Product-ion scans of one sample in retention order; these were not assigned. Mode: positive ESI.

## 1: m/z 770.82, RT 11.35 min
high [>30%] | 158.96,226.95,362.92,430.91,498.90,566.88
mid [10-30%] | 227.95,432.92,634.88,702.86

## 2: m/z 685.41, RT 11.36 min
high [>30%] | 685.44
mid [10-30%] | 158.96,214.66,226.96,243.18,362.92
low [<10%] | 354.89,369.26,461.23,547.10

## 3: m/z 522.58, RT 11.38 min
high [>30%] | 522.60
low [<10%] | 109.10,226.95,252.87,270.31,296.81,320.87,388.85,480.51,520.58

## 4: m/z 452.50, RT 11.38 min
high [>30%] | 452.52
low [<10%] | 103.19,142.33,242.12,259.03,385.19,385.24,449.36,450.37,452.30

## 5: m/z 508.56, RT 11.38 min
high [>30%] | 508.58
mid [10-30%] | 226.95,256.26,257.27,371.17,439.17,440.16,499.40,506.53
low [<10%] | 508.67

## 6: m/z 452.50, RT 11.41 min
high [>30%] | 452.52
mid [10-30%] | 450.24,450.75
low [<10%] | 201.92,205.05,244.42,259.03,284.29,385.18,447.19

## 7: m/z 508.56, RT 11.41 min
high [>30%] | 508.58
mid [10-30%] | 184.89,288.92,371.16,506.35
low [<10%] | 110.42,135.11,220.94,284.33,437.26

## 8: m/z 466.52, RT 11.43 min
high [>30%] | 466.53
mid [10-30%] | 158.96,466.32,466.81
low [<10%] | 86.84,126.06,150.84,226.95,384.97,464.29

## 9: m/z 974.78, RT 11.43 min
high [>30%] | 226.95,362.93,702.88
mid [10-30%] | 158.97,430.91,494.57,498.90,770.84,771.86,838.84

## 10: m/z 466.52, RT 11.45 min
high [>30%] | 466.53
low [<10%] | 123.01,226.95,243.17,262.87,330.86,463.27,463.78,464.51,466.33

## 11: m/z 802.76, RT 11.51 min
high [>30%] | 158.96,226.95,362.92,430.92
mid [10-30%] | 498.90
low [<10%] | 133.98,143.59,379.92,399.19,413.25

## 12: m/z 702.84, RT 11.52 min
high [>30%] | 226.95,430.91,498.90,698.99,699.49
mid [10-30%] | 158.96,362.92,363.93,566.89,699.98

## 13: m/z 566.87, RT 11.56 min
high [>30%] | 226.95,362.93,430.91
mid [10-30%] | 158.96,228.96,294.94,564.61,564.65,565.35,566.62

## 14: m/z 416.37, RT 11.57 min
high [>30%] | 416.39
mid [10-30%] | 107.97,263.13,392.18
low [<10%] | 199.35,288.92,347.21,349.21,414.28,416.33

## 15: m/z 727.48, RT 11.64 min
high [>30%] | 685.43,686.44,727.51
mid [10-30%] | 226.95,456.83,481.32,727.63,727.78
low [<10%] | 362.93,554.36

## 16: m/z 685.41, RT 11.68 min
high [>30%] | 685.44
low [<10%] | 226.95,430.92,683.43,685.64

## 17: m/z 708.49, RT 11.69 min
high [>30%] | 439.21,495.27,496.27,551.33,552.33,663.45,705.48,708.51
mid [10-30%] | 158.96,664.46

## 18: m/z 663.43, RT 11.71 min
high [>30%] | 439.20,495.27,663.45
mid [10-30%] | 226.95,383.14,430.91,440.21,496.27,607.39,661.45

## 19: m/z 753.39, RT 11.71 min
high [>30%] | 685.43,709.38
mid [10-30%] | 226.95,362.93,686.44,710.38,711.38,712.38
low [<10%] | 94.07,687.44

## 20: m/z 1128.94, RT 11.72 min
high [>30%] | 466.53,467.53
mid [10-30%] | 686.43
low [<10%] | 158.96,362.93,376.95,430.92,468.53,469.30,1128.98

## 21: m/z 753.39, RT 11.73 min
high [>30%] | 685.43,686.44
mid [10-30%] | 226.95,687.44,709.38,710.39,711.38,753.42
low [<10%] | 685.34,712.38

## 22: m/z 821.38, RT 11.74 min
high [>30%] | 685.43,686.44
mid [10-30%] | 161.11,226.95,687.45
low [<10%] | 158.96,162.12,362.92,488.83,688.45

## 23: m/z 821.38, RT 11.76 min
high [>30%] | 685.43
mid [10-30%] | 161.11,226.95,686.44,687.44
low [<10%] | 136.97,158.96,162.11,515.90,687.49

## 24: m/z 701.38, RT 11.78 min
high [>30%] | 226.95,362.93,430.91,498.90,701.41
mid [10-30%] | 158.96,431.92,566.89,698.48,698.98

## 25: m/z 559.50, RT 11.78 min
high [>30%] | 559.52
mid [10-30%] | 226.95,288.92,352.90,559.38
low [<10%] | 220.94,424.89,503.12,525.37,559.62

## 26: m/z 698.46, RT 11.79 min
high [>30%] | 288.92,311.30,365.64,368.70,369.19,369.67,419.36,552.33,693.18,698.49

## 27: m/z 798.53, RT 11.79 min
high [>30%] | 136.11,226.95
mid [10-30%] | 133.08,137.11,466.31,495.29,498.91,566.90,628.39,686.43

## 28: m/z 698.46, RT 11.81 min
high [>30%] | 226.95,362.92,430.92,498.90,566.89,698.48
mid [10-30%] | 119.09,158.97,634.88,682.49

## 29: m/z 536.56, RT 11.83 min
high [>30%] | 536.57
mid [10-30%] | 284.30
low [<10%] | 202.61,282.28,283.28,299.31,533.83,534.36,534.56,536.67

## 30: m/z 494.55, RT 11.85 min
high [>30%] | 494.57
mid [10-30%] | 226.95
low [<10%] | 158.96,242.28,243.28,270.31,288.92,294.94,362.93,493.02

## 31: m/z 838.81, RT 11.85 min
high [>30%] | 226.95,498.90,566.89,702.87
mid [10-30%] | 158.96,177.14,227.95,362.92,430.91,634.88

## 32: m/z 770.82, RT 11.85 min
high [>30%] | 226.95,430.91,498.90,566.89
mid [10-30%] | 108.08,158.96,362.92,634.87,702.86,770.69

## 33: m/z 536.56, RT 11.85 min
high [>30%] | 536.57
mid [10-30%] | 226.95,265.98,284.30,534.56
low [<10%] | 108.20,271.32,282.31,401.94,492.55

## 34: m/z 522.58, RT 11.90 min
high [>30%] | 522.60
mid [10-30%] | 520.57
low [<10%] | 226.95,254.28,270.31,284.29,452.23,458.77,520.54,522.52

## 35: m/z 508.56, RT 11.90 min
high [>30%] | 508.58
low [<10%] | 195.76,217.96,243.95,262.92,284.82,371.17,439.14,506.52,508.32

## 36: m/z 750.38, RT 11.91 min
high [>30%] | 685.44,709.38,711.38,746.84
mid [10-30%] | 158.96,226.95,695.34,710.38,712.39,747.85

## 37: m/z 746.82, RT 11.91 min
high [>30%] | 709.38,746.84
mid [10-30%] | 158.96,200.95,226.95,388.38,467.54,472.89,710.37,744.62

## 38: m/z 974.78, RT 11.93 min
high [>30%] | 226.95
mid [10-30%] | 158.97,294.94,362.93,430.91,466.53,566.89,702.86,770.85,838.84

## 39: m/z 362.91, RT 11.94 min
high [>30%] | 158.96,226.95
low [<10%] | 57.08,105.57,144.40,159.97,227.96,361.08,361.14,363.25

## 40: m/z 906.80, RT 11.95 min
high [>30%] | 226.95,362.92,634.88
mid [10-30%] | 294.94,430.91,498.90,566.89,702.86,770.85,838.83

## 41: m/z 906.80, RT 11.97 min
high [>30%] | 226.95
mid [10-30%] | 227.95,362.92,430.92,498.90,566.89,634.88,702.86,770.85,838.84

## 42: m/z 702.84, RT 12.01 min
high [>30%] | 158.97,226.95,362.92,430.91,566.89
mid [10-30%] | 498.90
low [<10%] | 294.94,567.90,634.88,698.98

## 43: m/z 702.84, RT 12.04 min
high [>30%] | 158.96,226.95,362.93,430.91,566.89
mid [10-30%] | 498.90
low [<10%] | 294.94,466.53,494.57,663.44

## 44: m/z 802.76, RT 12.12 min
high [>30%] | 146.12,226.95,430.91
mid [10-30%] | 137.11,158.97,216.92,362.93,498.90,566.89
low [<10%] | 600.87

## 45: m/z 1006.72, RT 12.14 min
high [>30%] | 226.95
mid [10-30%] | 87.25,105.99,242.92,301.22,362.93,488.18,566.90,634.92,947.75

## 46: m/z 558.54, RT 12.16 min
high [>30%] | 558.56
mid [10-30%] | 158.96,226.95,354.89,362.92,555.34,556.54
low [<10%] | 220.08,294.95,556.46

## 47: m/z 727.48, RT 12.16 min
high [>30%] | 685.43,686.44
mid [10-30%] | 687.44
low [<10%] | 226.95,686.55,688.44,689.48,703.44,727.50,727.61

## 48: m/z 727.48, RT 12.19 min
high [>30%] | 685.43,686.44
mid [10-30%] | 687.44
low [<10%] | 226.95,430.92,451.29,685.54,687.02,727.50,727.58

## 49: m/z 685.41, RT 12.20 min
high [>30%] | 685.44
low [<10%] | 158.96,226.95,362.93,379.92,498.90,683.43,685.57,685.63,685.67

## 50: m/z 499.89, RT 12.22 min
high [>30%] | 226.95
mid [10-30%] | 158.96,294.94,362.93,496.58
low [<10%] | 100.13,163.04,227.96,430.92,497.57

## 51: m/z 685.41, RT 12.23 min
high [>30%] | 685.43
low [<10%] | 158.97,226.95,362.92,438.19,447.90,566.88,650.42,683.42,685.61

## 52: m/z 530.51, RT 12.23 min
high [>30%] | 530.53
mid [10-30%] | 226.95
low [<10%] | 158.90,158.97,285.12,307.31,430.92,433.40,527.37,528.55

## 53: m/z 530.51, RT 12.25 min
high [>30%] | 530.53
mid [10-30%] | 226.95,528.55
low [<10%] | 158.96,294.94,362.93,430.91,521.34,528.62,530.60

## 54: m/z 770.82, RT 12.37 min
high [>30%] | 226.95,430.91,498.90,566.89
mid [10-30%] | 158.96,294.94,362.93,499.90,634.88,635.89

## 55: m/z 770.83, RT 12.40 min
high [>30%] | 226.95,430.92,498.90
mid [10-30%] | 158.96,362.93,566.89,567.90,634.87,770.85
low [<10%] | 770.68

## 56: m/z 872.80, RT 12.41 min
high [>30%] | 226.95,362.93
mid [10-30%] | 158.97,227.96,294.94,430.91,431.92,498.90,566.89,634.91

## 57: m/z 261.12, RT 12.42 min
high [>30%] | 261.13
mid [10-30%] | 46.16,64.72
low [<10%] | 179.00,188.98,190.28,218.05,220.00,259.02,259.28

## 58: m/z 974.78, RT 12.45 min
high [>30%] | 466.53
mid [10-30%] | 158.97,226.95,362.92,430.91,467.54,498.90,566.89,702.87,838.84

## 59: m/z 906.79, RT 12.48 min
high [>30%] | 226.95
mid [10-30%] | 158.96,294.93,362.92,430.91,498.91,566.89,634.87,702.85,770.84

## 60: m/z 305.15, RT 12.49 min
high [>30%] | 305.16
low [<10%] | 56.07,67.61,182.96,220.91,235.12,274.91,292.93,303.14,303.18

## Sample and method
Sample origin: Cyanobacteria
Instrument: maXis
Preparation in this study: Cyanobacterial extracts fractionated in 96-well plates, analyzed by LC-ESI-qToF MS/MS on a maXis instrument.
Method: LC-ESI-qToF MS/MS, maXis
Dataset: Cyanobacteria
Repository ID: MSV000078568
